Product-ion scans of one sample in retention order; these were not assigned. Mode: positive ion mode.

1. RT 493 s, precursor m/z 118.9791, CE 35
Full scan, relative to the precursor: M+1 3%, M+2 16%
m/z 55.0546=78.4 / 63.0876=66.5 / 87.0811=100.0

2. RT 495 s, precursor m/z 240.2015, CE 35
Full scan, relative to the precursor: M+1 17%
m/z 71.9988=49.4 / 117.9890=44.8 / 166.9027=49.2 / 225.2321=49.7 / 240.2022=100.0

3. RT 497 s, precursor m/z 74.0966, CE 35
m/z 51.6214=7.2 / 55.4065=7.3 / 59.0835=6.3 / 59.4831=6.2 / 62.1571=6.2 / 62.2099=6.2 / 74.0969=100.0

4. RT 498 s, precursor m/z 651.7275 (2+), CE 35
m/z 52.2252=2.3 / 56.0499=20.4 / 59.0153=2.2 / 61.0111=9.1 / 70.0656=10.1 / 74.9187=2.6 / 104.0534=100.0 / 105.0567=2.7 / 113.0714=7.5 / 133.0325=18.3 / 142.0689=3.7 / 150.0590=66.1 / 161.0750=3.2 / 189.0702=3.0 / 213.0879=7.1 / 246.0921=7.6 / 281.0999=13.6 / 284.1084=2.4 / 343.1458=2.3 / 344.1298=6.9 / 382.1452=3.4 / 395.1447=4.3 / 415.1782=2.5 / 456.1940=7.4 / 483.1743=8.3 / 483.6745=4.9 / 511.6863=9.0 / 512.1855=4.4 / 532.1920=3.5 / 587.2365=3.5 / 599.9624=2.2 / 640.2278=3.7 / 642.7289=4.8 / 663.2354=3.3 / 777.2759=3.4 / 803.8928=2.7

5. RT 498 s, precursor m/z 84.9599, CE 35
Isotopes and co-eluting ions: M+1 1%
m/z 56.1346=67.4 / 66.3751=71.7 / 73.4987=79.2 / 73.7570=67.1 / 74.7436=100.0 / 80.6330=66.9 / 80.7314=68.5

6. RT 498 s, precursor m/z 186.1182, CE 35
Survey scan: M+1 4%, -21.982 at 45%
m/z 50.9224=57.5 / 91.9558=56.7 / 93.0705=95.9 / 102.0751=52.1 / 104.0210=55.2 / 123.0034=62.0 / 123.1175=56.4 / 173.0105=54.2 / 186.1192=100.0

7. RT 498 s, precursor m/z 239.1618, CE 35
m/z 50.0727=15.1 / 73.0472=15.8 / 159.8895=15.9 / 197.2115=15.2 / 239.1628=100.0

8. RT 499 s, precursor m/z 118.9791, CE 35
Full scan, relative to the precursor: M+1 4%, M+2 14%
m/z 69.0701=39.6 / 72.0447=60.6 / 72.0811=44.6 / 87.0809=43.3 / 91.0546=100.0

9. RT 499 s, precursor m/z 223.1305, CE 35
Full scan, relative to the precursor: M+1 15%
m/z 52.0208=9.6 / 79.9677=9.8 / 107.0504=10.1 / 149.0239=51.7 / 179.0470=10.9 / 191.1051=100.0 / 209.0125=12.9 / 223.1316=34.1

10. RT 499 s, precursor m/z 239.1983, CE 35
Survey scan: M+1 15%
m/z 62.9816=5.8 / 65.0022=4.6 / 81.0702=6.2 / 133.8622=6.2 / 136.8802=5.7 / 167.0520=5.2 / 239.1993=100.0

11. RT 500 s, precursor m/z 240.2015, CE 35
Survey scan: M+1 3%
m/z 56.8419=32.6 / 57.7486=35.5 / 58.3098=35.8 / 59.4792=42.1 / 63.2971=31.0 / 74.4148=33.9 / 75.5528=35.3 / 81.2758=36.9 / 95.9371=39.5 / 97.5236=33.8 / 100.5262=45.3 / 107.0740=37.7 / 107.3167=37.1 / 135.2479=34.5 / 147.5619=33.5 / 173.5494=43.2 / 181.4803=35.5 / 230.5430=37.9 / 240.2031=100.0

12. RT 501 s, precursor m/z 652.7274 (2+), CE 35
m/z 55.3405=8.0 / 56.0498=23.8 / 61.0109=16.8 / 62.2444=7.9 / 63.8993=8.6 / 70.0654=14.7 / 89.0601=18.0 / 102.8271=7.5 / 104.0534=100.0 / 104.5640=8.1 / 105.0565=8.1 / 130.8063=7.9 / 131.0779=9.0 / 133.0321=11.3 / 137.4032=7.8 / 150.0590=57.6 / 173.5488=12.5 / 187.5598=7.9 / 193.6280=8.0 / 201.3750=13.0 / 213.0882=14.5 / 215.7598=10.6 / 235.5478=7.6 / 246.0924=9.9 / 257.3112=8.0 / 512.1840=9.8 / 545.7055=9.2 / 615.0604=8.6 / 1112.4292=8.1 / 1171.6849=9.0

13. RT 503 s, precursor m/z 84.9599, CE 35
m/z 77.6497=93.1 / 77.9861=96.2 / 79.3700=100.0

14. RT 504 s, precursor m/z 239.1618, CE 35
m/z 51.0355=15.7 / 69.0701=15.2 / 69.9518=14.6 / 78.0615=13.4 / 91.0546=13.9 / 109.1018=14.8 / 120.0433=15.0 / 225.0619=19.4 / 239.1627=100.0

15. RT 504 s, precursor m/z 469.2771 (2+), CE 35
m/z 50.4302=2.6 / 53.7120=2.4 / 58.4445=2.6 / 61.5917=2.7 / 64.0699=2.4 / 69.0183=2.3 / 78.9482=2.9 / 84.8480=2.3 / 89.0601=4.3 / 91.6623=3.0 / 96.0810=3.1 / 173.5488=8.2 / 242.0107=2.9 / 268.5616=3.2 / 274.2477=2.7 / 430.1319=3.4 / 451.2690=6.7 / 469.2794=100.0 / 473.8992=3.3 / 641.9288=2.7 / 872.5322=3.2

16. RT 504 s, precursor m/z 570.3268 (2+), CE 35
m/z 53.2062=7.0 / 54.5656=7.0 / 59.8451=7.6 / 64.5716=6.6 / 67.0952=7.6 / 70.0656=97.0 / 72.5643=6.8 / 86.0969=100.0 / 90.4234=7.5 / 104.6095=7.3 / 110.0720=38.3 / 176.0303=8.8 / 178.3769=8.5 / 182.0820=14.6 / 183.1498=23.5 / 208.7192=6.9 / 211.1450=33.3 / 239.1147=17.4 / 295.1661=28.0 / 308.1357=8.8 / 324.2301=12.0 / 335.6519=7.5 / 366.7073=52.4 / 367.2094=15.3 / 421.2216=12.6 / 423.2502=24.9 / 439.2317=19.6 / 479.7913=16.1 / 505.3055=22.9 / 574.1089=7.2 / 577.3770=7.3 / 617.3441=13.2 / 635.3557=61.8 / 748.0895=7.4 / 845.4957=24.9 / 911.3885=8.3

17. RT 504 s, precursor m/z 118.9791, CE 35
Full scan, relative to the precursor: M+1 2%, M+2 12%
m/z 61.9575=81.7 / 68.0748=79.1 / 69.0704=92.0 / 72.0811=100.0

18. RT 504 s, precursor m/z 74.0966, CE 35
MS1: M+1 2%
m/z 51.1518=6.3 / 59.5765=6.3 / 61.0114=6.1 / 65.4459=7.3 / 74.0969=100.0

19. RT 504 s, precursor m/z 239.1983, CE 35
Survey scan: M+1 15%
m/z 80.9484=4.5 / 127.1655=5.3 / 194.2428=4.8 / 222.0089=7.0 / 239.1991=100.0

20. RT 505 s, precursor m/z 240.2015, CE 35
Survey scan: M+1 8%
m/z 75.8810=31.9 / 98.1014=35.5 / 152.0005=37.9 / 158.9312=37.0 / 165.8764=39.0 / 240.2028=100.0

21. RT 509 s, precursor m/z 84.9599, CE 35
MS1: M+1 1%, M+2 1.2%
m/z 56.0002=82.1 / 56.9650=100.0 / 56.9716=65.0 / 59.3292=71.2 / 64.7247=74.1 / 65.2530=81.9 / 76.2728=78.3

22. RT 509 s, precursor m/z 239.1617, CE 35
m/z 81.0702=16.7 / 102.9434=16.8 / 109.0652=23.3 / 113.0601=47.3 / 123.0808=18.4 / 127.0758=35.3 / 153.0370=14.9 / 239.1626=100.0

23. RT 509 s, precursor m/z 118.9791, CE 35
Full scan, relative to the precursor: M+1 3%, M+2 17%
m/z 69.0703=100.0 / 72.0447=63.8 / 72.0811=76.2 / 87.0809=87.6

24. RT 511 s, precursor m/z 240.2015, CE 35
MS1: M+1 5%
m/z 60.0678=35.4 / 236.2023=37.4 / 240.2036=100.0

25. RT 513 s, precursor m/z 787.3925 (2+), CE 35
m/z 54.6280=17.1 / 56.5965=15.2 / 59.3404=19.3 / 70.0655=33.9 / 72.0814=32.0 / 76.2103=16.4 / 81.8982=15.2 / 86.0969=98.6 / 107.6047=15.8 / 109.7611=15.0 / 112.7139=15.1 / 116.0325=16.1 / 135.8262=16.9 / 139.0508=18.8 / 188.4643=17.1 / 199.9566=16.0 / 201.1243=27.6 / 229.1191=44.0 / 231.1715=33.2 / 263.4321=15.9 / 284.1248=62.6 / 342.2050=17.7 / 344.1460=15.9 / 377.5399=14.9 / 408.2571=14.9 / 431.1780=37.6 / 487.6695=15.7 / 526.2543=31.5 / 544.2662=55.1 / 639.3400=43.4 / 657.3503=100.0 / 658.3513=18.0 / 728.6568=17.7 / 766.3773=18.3 / 917.4479=27.9 / 953.1824=17.6

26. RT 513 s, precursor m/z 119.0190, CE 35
m/z 63.0613=49.4 / 69.0702=97.7 / 72.0447=64.3 / 72.0812=75.9 / 87.0808=100.0 / 91.1143=44.7

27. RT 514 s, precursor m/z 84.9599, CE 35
m/z 51.3250=73.1 / 53.7238=85.7 / 56.9651=84.1 / 59.0084=100.0 / 63.2650=79.5

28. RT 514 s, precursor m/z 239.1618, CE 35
m/z 56.0204=17.6 / 81.0702=34.5 / 95.0860=40.9 / 127.0759=33.4 / 169.1248=15.9 / 193.1228=24.9 / 239.1631=100.0

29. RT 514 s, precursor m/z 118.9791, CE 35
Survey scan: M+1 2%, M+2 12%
m/z 56.8603=73.9 / 56.8875=75.5 / 67.8595=69.6 / 69.0702=100.0 / 72.0447=78.4 / 73.8057=74.8 / 75.8899=69.8

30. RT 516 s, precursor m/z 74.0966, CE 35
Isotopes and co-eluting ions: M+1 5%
m/z 50.2264=5.8 / 50.3685=4.9 / 51.2903=5.2 / 52.4690=6.5 / 53.0752=4.9 / 60.9935=5.4 / 65.7478=4.6 / 66.6550=5.1 / 71.7181=5.7 / 74.0969=100.0

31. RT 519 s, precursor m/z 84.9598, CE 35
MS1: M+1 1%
m/z 52.0154=83.9 / 55.0270=88.1 / 60.3909=72.9 / 62.2759=100.0

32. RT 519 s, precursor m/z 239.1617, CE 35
m/z 79.8756=14.7 / 97.9357=13.5 / 109.0653=19.3 / 113.0603=14.7 / 193.1233=14.7 / 207.8262=15.8 / 239.1629=100.0

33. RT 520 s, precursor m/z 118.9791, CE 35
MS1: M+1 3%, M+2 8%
m/z 69.0702=100.0 / 72.0810=81.7 / 85.9343=61.2 / 89.9662=64.5

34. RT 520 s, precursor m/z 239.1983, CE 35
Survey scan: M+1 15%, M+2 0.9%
m/z 51.9712=10.7 / 54.0702=10.9 / 80.0899=9.6 / 81.0704=14.8 / 95.0861=11.3 / 105.0335=12.6 / 109.1019=10.5 / 137.0607=10.2 / 239.1990=100.0

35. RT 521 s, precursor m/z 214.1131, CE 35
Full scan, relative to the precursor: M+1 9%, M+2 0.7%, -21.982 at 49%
m/z 57.0701=2.6 / 70.9345=1.3 / 77.0390=1.9 / 95.0497=3.4 / 131.0454=1.4 / 139.9050=1.3 / 141.0011=2.4 / 158.0279=1.8 / 177.1910=1.4 / 214.1141=100.0

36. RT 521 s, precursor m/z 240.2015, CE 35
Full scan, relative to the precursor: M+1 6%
m/z 50.2812=99.3 / 59.9218=77.7 / 65.6607=89.6 / 67.4307=97.1 / 76.5158=88.0 / 81.4040=92.9 / 89.1592=84.1 / 90.7629=96.5 / 95.4654=88.6 / 101.0288=86.1 / 123.7618=97.7 / 123.8099=95.9 / 125.7604=95.1 / 126.4993=90.5 / 145.6134=100.0 / 149.4803=97.3

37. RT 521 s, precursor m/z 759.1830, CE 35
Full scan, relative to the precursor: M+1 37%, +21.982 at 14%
m/z 189.8567=4.7 / 296.0582=5.0 / 308.0099=5.2 / 330.0573=7.0 / 347.0586=8.7 / 348.0651=31.9 / 361.0964=10.8 / 365.0683=6.1 / 371.8175=5.1 / 386.2591=4.6 / 387.1130=5.6 / 404.1158=27.8 / 405.1239=49.0 / 540.1354=5.1 / 623.1703=66.4 / 625.1743=5.0 / 759.1867=100.0

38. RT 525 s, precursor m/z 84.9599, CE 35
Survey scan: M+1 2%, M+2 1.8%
m/z 56.9651=100.0 / 57.0650=67.2 / 59.0139=65.1 / 65.9848=60.6

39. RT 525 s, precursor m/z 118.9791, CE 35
m/z 72.0447=100.0 / 72.0811=72.1 / 87.0808=59.7 / 91.0545=59.0

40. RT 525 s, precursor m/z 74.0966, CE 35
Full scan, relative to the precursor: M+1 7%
m/z 55.0546=7.3 / 56.0692=6.2 / 59.4399=5.8 / 74.0969=100.0

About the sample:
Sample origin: Vibrio cholerae
MS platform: Thermo Fusion Orbitrap
Study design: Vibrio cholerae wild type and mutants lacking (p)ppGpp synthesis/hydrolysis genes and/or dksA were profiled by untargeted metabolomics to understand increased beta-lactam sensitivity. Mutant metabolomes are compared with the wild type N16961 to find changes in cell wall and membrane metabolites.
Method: rp pos
Genotype: wild type
Material: bacterial cells
Strain: N16961 background
Title: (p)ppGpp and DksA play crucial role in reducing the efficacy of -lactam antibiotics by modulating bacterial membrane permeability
